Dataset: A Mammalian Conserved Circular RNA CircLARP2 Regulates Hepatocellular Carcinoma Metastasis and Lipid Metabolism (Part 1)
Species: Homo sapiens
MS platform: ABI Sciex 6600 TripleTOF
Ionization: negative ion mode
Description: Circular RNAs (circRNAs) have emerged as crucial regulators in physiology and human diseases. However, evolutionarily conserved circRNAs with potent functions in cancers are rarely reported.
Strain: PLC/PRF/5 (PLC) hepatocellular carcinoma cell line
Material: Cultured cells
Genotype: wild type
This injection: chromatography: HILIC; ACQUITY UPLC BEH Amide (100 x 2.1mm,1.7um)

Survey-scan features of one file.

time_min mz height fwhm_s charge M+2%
21.47 488.897 2.8e5 35 - -
21.47 504.868 1.8e5 34 - -
21.47 336.943 1.6e5 34 - -
21.49 404.931 1.2e5 27 - -
21.49 818.805 1.1e5 26 1 -
21.53 552.873 1.0e5 34 - -
21.60 656.828 1.3e5 28 - -
21.62 268.955 1.2e5 40 - -
21.62 526.871 1.1e5 17 - -
21.67 458.882 1.1e5 29 - -
21.69 254.918 5.9e5 37 - -
21.69 294.955 2.3e5 61 - -
21.71 322.906 3.3e5 28 - -
21.72 390.893 1.8e5 29 - -
21.74 384.876 2.9e5 49 - -
21.74 260.875 1.2e5 36 - -
21.76 520.853 1.7e5 40 - -
21.76 232.923 1.1e5 31 - -
21.78 452.864 2.3e5 38 - -
21.78 588.841 1.2e5 41 - -
21.79 316.889 3.4e5 61 - -
21.88 514.835 1.1e5 56 - -
22.08 446.847 1.5e5 49 - -
22.08 378.859 1.4e5 68 - -
22.10 248.901 4.8e5 72 - -
22.10 582.823 1.2e5 45 - -
22.12 226.919 2.2e5 72 - -
22.14 310.872 1.7e5 56 - -
